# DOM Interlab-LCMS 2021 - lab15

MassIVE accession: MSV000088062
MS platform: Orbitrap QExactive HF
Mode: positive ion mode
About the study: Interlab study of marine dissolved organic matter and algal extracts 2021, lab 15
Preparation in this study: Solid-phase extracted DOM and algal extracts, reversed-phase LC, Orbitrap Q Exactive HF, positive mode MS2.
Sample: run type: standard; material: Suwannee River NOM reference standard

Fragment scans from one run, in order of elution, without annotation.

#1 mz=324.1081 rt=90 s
```text
324.1067 <100>
306.1315 <5>
306.0964 <15>
306.0600 <10>
288.0860 <5>
278.1009 <7>
278.0649 <8>
264.0860 <4>
260.0914 <5>
260.0543 <6>
250.0699 <4>
234.0754 <3>
232.0596 <3>
216.0649 <3>
```

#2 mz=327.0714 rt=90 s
```text
327.0673 <100>
309.1077 <78>
309.0747 <20>
309.0027 <31>
299.0535 <30>
299.0189 <46>
291.0981 <34>
281.1121 <27>
281.0439 <44>
271.0226 <22>
255.0289 <35>
253.0488 <22>
227.0335 <20>
220.0830 <21>
```

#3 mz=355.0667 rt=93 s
```text
355.0650 <82>
337.1030 <54>
327.0142 <23>
323.0874 <100>
309.0746 <16>
309.0401 <24>
305.0771 <30>
303.3299 <16>
285.0106 <28>
283.0242 <16>
281.0445 <15>
277.0823 <18>
220.1349 <16>
91.0579 <46>
```

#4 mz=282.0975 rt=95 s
```text
282.0966 <100>
264.1211 <8>
264.0864 <21>
264.0502 <8>
254.1019 <4>
254.0656 <4>
236.1272 <4>
236.0915 <11>
236.0545 <6>
222.0758 <4>
218.0818 <6>
218.0446 <4>
194.0810 <4>
182.0812 <4>
```

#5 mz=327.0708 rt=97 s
```text
327.0675 <100>
309.1079 <79>
309.0388 <26>
303.3396 <36>
299.0550 <25>
299.0186 <42>
291.0975 <47>
283.0236 <24>
281.1140 <26>
281.0642 <20>
281.0443 <31>
281.0083 <25>
255.0287 <45>
253.0496 <24>
```

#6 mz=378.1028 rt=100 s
```text
360.1451 <24>
360.1089 <66>
360.0739 <100>
360.0355 <31>
334.1283 <37>
332.1144 <27>
332.0773 <41>
303.3339 <86>
286.0709 <25>
274.0702 <26>
230.0451 <26>
219.2759 <43>
219.2638 <41>
214.9161 <27>
```

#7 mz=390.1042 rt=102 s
```text
372.1087 <47>
372.0743 <82>
372.0359 <85>
354.0604 <47>
346.1286 <32>
344.0777 <52>
344.0422 <41>
326.0679 <33>
303.3371 <100>
300.1226 <38>
221.0182 <40>
221.0062 <51>
164.0703 <32>
109.9766 <37>
```

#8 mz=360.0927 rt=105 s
```text
342.0972 <31>
342.0627 <62>
342.0246 <39>
332.0764 <36>
316.0806 <40>
314.0663 <41>
314.0330 <24>
303.3416 <100>
286.0719 <24>
273.0874 <23>
260.0559 <35>
242.0440 <25>
218.2093 <38>
218.1963 <56>
```

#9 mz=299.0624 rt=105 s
```text
299.0616 <100>
283.0304 <9>
281.1125 <2>
281.0508 <4>
281.0080 <2>
271.0592 <3>
271.0237 <5>
255.0288 <2>
253.0485 <2>
253.0130 <2>
243.0286 <2>
227.0339 <5>
225.0547 <2>
199.0390 <2>
```

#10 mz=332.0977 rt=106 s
```text
314.1015 <25>
314.0646 <100>
314.0304 <49>
304.0448 <29>
303.3441 <23>
303.3276 <23>
288.1223 <21>
288.0865 <33>
286.1080 <23>
286.0697 <71>
270.0758 <29>
258.0757 <21>
244.0603 <20>
242.0807 <21>
```

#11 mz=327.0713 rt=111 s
```text
327.0684 <100>
309.1091 <29>
309.0397 <19>
299.0536 <33>
299.0190 <30>
283.0236 <18>
281.1140 <18>
281.0449 <41>
281.0085 <25>
255.0650 <17>
255.0291 <29>
253.0497 <22>
227.0340 <25>
225.0546 <20>
```

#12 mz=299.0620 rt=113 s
```text
299.0615 <100>
283.0307 <8>
281.1134 <2>
281.0511 <4>
281.0081 <2>
271.0595 <3>
271.0237 <5>
255.0647 <2>
255.0291 <2>
253.0484 <2>
243.0291 <3>
227.0701 <2>
227.0336 <3>
225.0539 <2>
```
